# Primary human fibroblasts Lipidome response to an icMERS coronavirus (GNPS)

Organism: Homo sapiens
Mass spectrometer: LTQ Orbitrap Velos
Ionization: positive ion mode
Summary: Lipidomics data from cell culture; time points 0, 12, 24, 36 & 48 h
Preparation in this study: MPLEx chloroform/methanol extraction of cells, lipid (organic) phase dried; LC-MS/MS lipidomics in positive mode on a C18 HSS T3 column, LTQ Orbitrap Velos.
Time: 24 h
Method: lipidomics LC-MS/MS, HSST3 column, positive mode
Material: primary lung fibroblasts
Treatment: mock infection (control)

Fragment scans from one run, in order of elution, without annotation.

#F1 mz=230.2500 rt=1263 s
177.1011 <0.03>
188.0912 <0.05>
203.1727 <0.02>
212.1909 <1.00>
213.1899 <0.34>

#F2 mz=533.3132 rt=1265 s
100.0754 <0.03>
116.1068 <1.00>
123.1166 <0.14>
136.0522 <0.09>
142.1223 <0.04>
198.1849 <0.04>
210.1848 <0.03>
218.1295 <0.03>
439.3154 <0.04>
458.2630 <0.03>
470.3328 <0.10>
474.2639 <0.02>
474.8703 <0.03>
497.3571 <0.14>

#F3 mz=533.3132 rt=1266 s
116.0578 <0.03>
421.3834 <0.03>
459.4089 <0.02>
467.5007 <0.05>
473.3832 <0.04>
475.4019 <0.07>
477.3621 <0.04>
497.3897 <1.00>
498.4538 <0.03>
501.5424 <0.03>
514.3464 <0.03>
515.4289 <0.25>
516.4031 <0.10>
524.9832 <0.04>

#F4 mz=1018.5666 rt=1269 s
265.2231 <0.26>
493.3832 <0.37>
549.4819 <0.19>
777.4838 <1.00>
833.6610 <0.82>
891.7397 <0.23>
945.2590 <0.19>
960.9497 <0.15>
982.7548 <0.23>
983.9768 <0.16>
986.9530 <0.20>
1000.9907 <0.64>
1001.8452 <0.48>
1018.5724 <0.33>

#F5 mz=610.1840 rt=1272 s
149.0446 <0.48>
167.0551 <0.15>
221.0838 <0.54>
239.0943 <0.34>
266.9982 <0.12>
281.0507 <0.27>
285.0092 <0.97>
299.0612 <0.49>
344.9759 <0.15>
355.0692 <1.00>
400.9840 <0.26>
415.0363 <0.09>
418.9946 <0.18>
526.3628 <0.15>

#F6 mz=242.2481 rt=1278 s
123.1319 <0.08>
156.1899 <0.09>
165.1421 <0.20>
166.1998 <0.11>
182.1526 <0.26>
189.1742 <0.16>
198.0074 <0.09>
200.1992 <0.16>
206.2613 <0.13>
207.2361 <0.60>
210.2163 <0.09>
224.2191 <1.00>
225.2777 <0.55>
226.0800 <0.11>

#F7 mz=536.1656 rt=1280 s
149.0445 <0.52>
167.0552 <0.15>
221.0835 <0.10>
223.0627 <0.11>
239.0940 <0.07>
281.0506 <0.55>
299.0612 <1.00>
326.9661 <0.04>
341.0168 <0.07>
344.9755 <0.19>
359.0283 <0.16>
415.0357 <0.42>
417.8567 <0.05>
476.8693 <0.06>

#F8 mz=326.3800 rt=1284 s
268.2997 <0.03>
298.3103 <0.59>
326.3777 <1.00>

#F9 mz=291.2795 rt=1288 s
123.0840 <0.07>
163.1468 <0.06>
165.1722 <0.08>
177.2158 <0.07>
191.2313 <0.08>
205.2511 <0.06>
217.2501 <0.08>
221.2428 <0.11>
233.2518 <0.09>
235.1642 <0.09>
245.2252 <0.10>
249.2585 <0.07>
273.2820 <1.00>
274.1521 <0.11>

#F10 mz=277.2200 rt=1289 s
111.1093 <0.10>
135.0240 <0.18>
137.1068 <0.13>
146.1336 <0.11>
149.0665 <0.18>
151.0598 <0.12>
161.0475 <0.15>
163.2096 <0.09>
165.1004 <0.26>
175.0811 <0.10>
177.1474 <0.06>
193.1558 <0.12>
203.1198 <1.00>
259.2048 <0.75>

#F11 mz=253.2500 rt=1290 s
81.0714 <0.05>
109.1268 <0.15>
123.1556 <0.13>
137.1716 <0.09>
141.1874 <0.05>
151.1894 <0.15>
153.1261 <0.04>
179.2153 <0.10>
195.2392 <0.06>
197.2008 <0.27>
207.1894 <0.09>
211.2209 <0.06>
235.2048 <1.00>
236.2191 <0.06>

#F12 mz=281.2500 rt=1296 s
123.1103 <0.07>
151.1447 <0.08>
165.1768 <0.11>
169.1319 <0.07>
179.1553 <0.07>
183.1339 <0.07>
197.1838 <0.10>
207.2025 <0.13>
211.1797 <0.06>
235.2385 <0.39>
245.2566 <0.24>
246.2635 <0.20>
263.2687 <1.00>
264.2617 <0.55>

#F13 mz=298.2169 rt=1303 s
155.1630 <0.04>
178.2220 <0.03>
183.1577 <0.08>
184.2267 <0.03>
185.0485 <0.04>
196.2041 <0.03>
220.2306 <0.03>
237.2221 <0.06>
239.2747 <0.04>
252.2848 <0.05>
263.3235 <0.07>
267.2801 <0.07>
280.2693 <1.00>
281.2727 <0.09>

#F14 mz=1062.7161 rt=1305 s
283.2913 <0.44>
415.4572 <0.04>
763.6147 <0.06>
1001.9246 <0.02>
1045.1882 <0.12>
1045.8538 <1.00>

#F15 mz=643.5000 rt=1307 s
133.0856 <0.02>
309.2782 <0.05>
377.2526 <0.01>
378.2602 <0.01>
445.3148 <0.11>
475.3123 <0.02>
489.3776 <0.03>
501.3767 <0.01>
531.3749 <0.36>
557.4393 <0.08>
643.4998 <1.00>

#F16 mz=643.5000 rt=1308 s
309.3193 <0.04>
378.3297 <0.05>
445.4190 <0.13>
475.3850 <0.04>
489.4709 <0.03>
501.5291 <0.03>
531.4870 <1.00>
557.4915 <0.17>
613.6393 <0.04>
625.6794 <0.04>
634.9433 <0.04>

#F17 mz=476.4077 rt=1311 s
209.1617 <0.04>
235.1736 <0.03>
321.3063 <0.07>
363.3770 <0.04>
364.3343 <1.00>
365.4294 <0.04>
419.3350 <0.02>
420.3261 <0.07>
457.3798 <0.02>
458.4146 <0.08>
459.3488 <0.08>

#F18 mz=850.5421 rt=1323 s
123.1167 <0.08>
166.1587 <0.10>
202.1067 <0.06>
284.1850 <0.10>
285.1803 <0.14>
367.2585 <0.06>
485.2849 <0.08>
567.3628 <0.14>
568.3579 <0.04>
650.4354 <0.03>
728.4308 <0.03>
768.4621 <0.77>
794.4773 <0.03>
850.5402 <1.00>

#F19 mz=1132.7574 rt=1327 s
99.0438 <0.04>
111.0442 <0.02>
133.0857 <0.10>
155.0700 <0.03>
171.1379 <0.12>
199.1689 <0.11>
227.1997 <0.14>
309.2784 <1.00>

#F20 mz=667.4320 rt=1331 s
555.4937 <0.12>
579.5159 <0.11>
591.5945 <0.14>
593.5284 <0.16>
607.4789 <0.27>
608.7086 <0.12>
609.5862 <0.68>
611.3728 <0.18>
618.3184 <0.62>
632.5783 <0.19>
635.5505 <0.23>
640.3755 <0.12>
649.4511 <1.00>
650.3885 <0.27>

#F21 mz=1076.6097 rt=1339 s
103.0388 <0.46>
107.0578 <0.05>
110.0334 <0.04>
162.0238 <0.05>
283.2628 <1.00>
373.4432 <0.05>
413.7831 <0.05>
465.3282 <0.04>
497.0191 <0.04>
506.2516 <0.05>
559.4398 <0.04>
645.6240 <0.06>
678.1033 <0.05>
919.2829 <0.06>

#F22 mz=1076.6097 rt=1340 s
283.3510 <0.65>
791.6304 <0.13>
877.6079 <0.14>
904.4659 <0.09>
925.4037 <0.11>
949.9172 <0.09>
959.8121 <0.10>
987.9010 <0.11>
1019.8274 <0.10>
1032.7355 <0.13>
1033.8790 <0.19>
1057.9698 <0.18>
1058.7111 <0.25>
1059.8252 <1.00>

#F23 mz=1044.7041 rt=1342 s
309.2907 <0.42>
353.2930 <0.03>
441.3728 <0.03>
719.5055 <0.04>
983.8188 <0.03>
1027.2111 <0.12>
1027.8627 <1.00>

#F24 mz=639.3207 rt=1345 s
369.2630 <0.12>
433.2599 <0.04>
583.3814 <0.26>
611.4581 <1.00>
612.3718 <0.02>
621.4387 <0.06>

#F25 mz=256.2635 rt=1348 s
135.1217 <0.04>
195.2170 <0.04>
196.1028 <0.29>
196.9635 <0.06>
198.2488 <0.09>
200.2477 <0.08>
210.2410 <0.05>
214.2113 <0.13>
220.1830 <0.24>
221.1971 <0.17>
228.1978 <0.09>
237.2444 <0.10>
238.1679 <1.00>
239.1999 <0.55>

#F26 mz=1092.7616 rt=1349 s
309.2449 <0.59>
335.3369 <0.05>
353.3337 <0.09>
397.3599 <0.03>
441.4623 <0.08>
529.5331 <0.03>
573.4175 <0.02>
767.6914 <0.04>
987.6604 <0.03>
1075.1796 <0.15>
1075.8657 <1.00>

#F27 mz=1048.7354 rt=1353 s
309.3039 <0.45>
309.9380 <0.03>
335.3186 <0.03>
353.4312 <0.06>
397.3457 <0.02>
441.3216 <0.06>
485.4295 <0.02>
723.5635 <0.04>
1031.8121 <1.00>
1032.7611 <0.03>

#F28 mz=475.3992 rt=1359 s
209.1562 <0.04>
321.3502 <0.28>
363.3669 <1.00>
364.4023 <0.04>
403.4416 <0.09>
419.3171 <0.21>
457.4463 <0.09>
460.4611 <0.22>
466.2989 <0.03>

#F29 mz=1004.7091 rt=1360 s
133.0858 <0.15>
177.1117 <0.03>
309.2784 <1.00>
353.3041 <0.02>

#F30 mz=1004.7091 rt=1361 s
309.2949 <0.51>
335.3030 <0.04>
353.2663 <0.07>
397.2811 <0.03>
441.3658 <0.07>
485.3446 <0.03>
529.4185 <0.02>
679.5140 <0.03>
899.8094 <0.02>
943.7606 <0.02>
987.1479 <0.09>
987.8158 <1.00>
988.4794 <0.02>

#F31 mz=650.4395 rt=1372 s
184.0222 <1.00>
307.2939 <0.06>
496.4663 <0.02>
538.5253 <0.03>
590.5621 <0.02>
631.9597 <0.03>
632.6757 <0.08>
633.5857 <0.27>

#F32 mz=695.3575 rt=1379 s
311.3347 <0.11>
580.7247 <0.11>
619.5428 <0.14>
621.5322 <0.11>
634.6275 <0.12>
635.5432 <0.22>
637.5204 <0.30>
639.4022 <0.34>
659.5869 <0.12>
663.5777 <0.14>
677.5110 <1.00>
678.5648 <0.79>
686.8191 <0.58>
687.6411 <0.25>

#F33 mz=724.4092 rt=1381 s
445.5427 <0.11>
637.4742 <0.11>
638.4209 <0.11>
661.3728 <0.10>
664.6864 <0.11>
666.5975 <0.12>
675.6437 <0.35>
689.5907 <0.20>
690.6450 <0.44>
692.6721 <0.25>
705.5892 <0.25>
706.5876 <1.00>
707.5833 <0.56>
715.3018 <0.52>

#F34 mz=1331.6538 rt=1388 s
328.1485 <0.12>
415.2598 <0.10>
605.6571 <0.13>
617.0165 <0.11>
632.3497 <0.15>
647.5283 <0.22>
681.7008 <0.18>
981.7347 <0.12>
1012.6147 <0.23>
1101.9590 <0.14>
1166.7328 <0.27>
1182.4080 <0.12>
1247.8911 <0.21>
1313.9816 <1.00>

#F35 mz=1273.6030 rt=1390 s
469.1942 <0.02>
525.2363 <0.15>
581.3281 <0.37>
637.3949 <1.00>

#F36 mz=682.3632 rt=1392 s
393.0857 <0.04>
525.1788 <0.16>
581.2413 <1.00>
637.3035 <0.56>

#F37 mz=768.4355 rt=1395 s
627.6342 <0.30>
637.3832 <0.49>
655.5931 <0.17>
659.3193 <0.20>
681.4913 <0.20>
708.4781 <0.18>
709.5968 <0.16>
711.9368 <0.20>
733.5503 <0.32>
736.6969 <0.30>
749.9150 <0.16>
750.6704 <0.97>
751.6343 <1.00>
760.1385 <0.31>

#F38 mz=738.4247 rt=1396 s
283.3130 <0.27>
284.2379 <0.17>
637.4998 <0.36>
638.5542 <0.06>
664.0267 <0.13>
681.1635 <0.15>
682.2042 <0.28>
689.7380 <0.07>
697.2812 <0.12>
702.4415 <0.09>
706.5249 <0.06>
720.3276 <1.00>
721.4816 <0.28>
730.0828 <0.09>

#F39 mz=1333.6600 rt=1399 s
594.5204 <0.37>
696.1455 <0.23>
737.0790 <0.26>
803.7338 <0.28>
884.2482 <0.43>
944.4336 <0.28>
973.5388 <0.39>
1015.2860 <0.28>
1112.7035 <0.22>
1160.6179 <0.31>
1200.9640 <0.25>
1248.1587 <0.34>
1276.8730 <0.26>
1293.8184 <1.00>

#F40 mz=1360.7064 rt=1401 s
659.5012 <0.51>
661.5170 <0.38>
725.4961 <0.68>
845.5848 <0.42>
952.9639 <0.34>
1042.6379 <0.62>
1075.4706 <0.36>
1080.5514 <0.42>
1116.5461 <0.34>
1155.8333 <0.43>
1286.0795 <0.31>
1297.9941 <0.54>
1325.0112 <1.00>
1326.1721 <0.28>

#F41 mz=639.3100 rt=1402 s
337.0234 <0.03>
338.0266 <0.03>
393.0858 <0.04>
394.0892 <0.07>
395.0911 <0.07>
470.1216 <0.02>
471.1221 <0.03>
525.1769 <0.02>
526.1827 <0.13>
527.1854 <0.29>
582.2452 <0.22>
583.2485 <1.00>
639.3110 <0.17>

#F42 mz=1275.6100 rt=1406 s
470.4125 <0.04>
525.3643 <0.12>
526.3304 <0.14>
527.3557 <0.03>
581.3787 <0.27>
582.4263 <0.38>
583.4115 <0.17>
637.4304 <0.49>
638.4333 <1.00>
639.4298 <0.42>

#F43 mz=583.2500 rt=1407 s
147.1167 <0.06>
337.0236 <0.25>
338.0269 <0.19>
339.0282 <0.06>
393.0860 <0.31>
394.0893 <0.40>
395.0915 <0.12>
469.1165 <0.07>
470.1204 <0.19>
471.1226 <0.07>
525.1805 <0.14>
526.1832 <1.00>
527.1857 <0.39>
583.2486 <0.65>

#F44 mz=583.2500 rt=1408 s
470.3902 <0.04>
525.6686 <0.28>
526.3569 <1.00>
527.1359 <0.25>

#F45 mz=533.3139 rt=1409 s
377.4350 <0.16>
378.3901 <0.08>
419.3417 <0.15>
420.3488 <1.00>
421.3484 <0.23>
475.4293 <0.07>
487.5868 <0.07>
497.5387 <0.07>
501.4670 <0.07>
514.4751 <0.18>
515.5338 <0.67>
516.5486 <0.10>
524.4178 <0.09>
525.0219 <0.25>

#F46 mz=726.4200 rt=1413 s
184.1435 <0.20>
627.6585 <0.47>
628.6476 <0.27>
637.4852 <0.97>
639.6031 <0.23>
666.5833 <0.37>
667.6045 <0.17>
677.2382 <0.28>
690.8735 <0.24>
692.6986 <0.38>
699.3383 <0.43>
707.6128 <0.38>
708.5641 <1.00>
709.6307 <0.76>

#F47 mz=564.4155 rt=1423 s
424.4143 <0.02>
462.4815 <0.02>
480.4641 <1.00>
481.2355 <0.06>
508.4619 <0.43>
509.1501 <0.02>
546.5582 <0.05>

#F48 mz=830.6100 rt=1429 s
90.0631 <0.03>
133.0858 <0.22>
134.0891 <0.06>
177.1122 <0.03>
184.0732 <0.03>
283.2631 <0.04>
309.2785 <0.99>
310.2818 <1.00>
311.2847 <0.48>

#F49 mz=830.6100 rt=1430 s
309.2841 <0.19>
310.2634 <0.18>
311.2975 <0.09>
813.6136 <1.00>
814.3151 <0.03>

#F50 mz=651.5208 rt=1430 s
184.0730 <0.82>
185.0767 <0.13>
311.2937 <0.03>
480.3579 <0.12>
508.3539 <0.06>
564.4148 <1.00>

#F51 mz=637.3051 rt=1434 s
337.0235 <0.06>
393.0860 <0.16>
469.1166 <0.04>
525.1796 <0.38>
581.2414 <1.00>
637.3040 <0.15>

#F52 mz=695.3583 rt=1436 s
184.0550 <0.16>
283.2950 <0.13>
311.3674 <0.25>
635.4971 <0.49>
636.4233 <0.13>
637.6114 <0.29>
639.4131 <0.19>
649.4232 <0.19>
663.3829 <0.14>
676.6608 <0.40>
677.6680 <0.76>
678.5527 <0.69>
686.4200 <0.23>
687.1841 <1.00>

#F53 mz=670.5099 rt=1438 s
283.2918 <0.34>
415.3487 <0.02>
613.4144 <0.05>
614.3887 <0.31>
652.9379 <0.09>
653.5969 <1.00>
654.2771 <0.03>

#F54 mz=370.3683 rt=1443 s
97.1010 <0.07>
106.0862 <0.18>
109.1011 <0.04>
123.1166 <0.05>
127.1114 <0.12>
155.1428 <0.33>
169.1327 <0.04>
183.1739 <0.27>
211.2045 <0.09>
310.3098 <0.15>
324.3252 <0.35>
328.0818 <0.08>
352.3563 <0.61>
370.3730 <1.00>

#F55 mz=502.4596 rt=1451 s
140.1168 <0.05>
251.2275 <0.04>
363.3863 <0.43>
389.4523 <0.08>
390.4131 <1.00>
484.4802 <0.05>
485.4260 <0.08>

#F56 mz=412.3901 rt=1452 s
231.2165 <0.11>
239.2154 <0.12>
255.2793 <0.14>
269.2590 <0.13>
273.2509 <0.10>
287.1995 <0.16>
339.3585 <0.10>
353.3553 <0.11>
357.3875 <0.42>
367.3507 <0.50>
377.4462 <0.19>
394.3791 <0.18>
395.3677 <1.00>
396.3307 <0.16>

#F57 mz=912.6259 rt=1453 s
199.1376 <0.03>
227.1712 <0.29>
309.3298 <0.29>
340.1094 <0.09>
520.2650 <0.02>
538.2137 <0.99>
539.2191 <0.15>
556.2650 <0.09>
745.4803 <0.02>
775.6527 <0.02>
871.9629 <0.04>
894.4491 <0.06>
895.6897 <1.00>
896.5706 <0.02>

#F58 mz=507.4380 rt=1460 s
283.1439 <0.29>
395.3564 <1.00>
447.4485 <0.03>
448.3421 <0.03>
489.4368 <0.11>

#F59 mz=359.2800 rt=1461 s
135.1011 <0.16>
158.1322 <0.13>
205.1457 <0.12>
233.1875 <0.19>
246.1545 <0.11>
247.1321 <0.16>
268.3159 <0.50>
289.2470 <0.10>
299.3052 <0.10>
303.2758 <0.17>
331.2752 <0.11>
340.3996 <0.25>
341.2839 <1.00>
342.2932 <0.18>

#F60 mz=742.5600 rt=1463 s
90.0631 <0.03>
117.0548 <0.04>
133.0859 <0.17>
134.0891 <0.06>
177.1124 <0.03>
184.0732 <0.03>
283.2629 <0.11>
309.2787 <0.88>
310.2819 <1.00>
311.2850 <0.60>
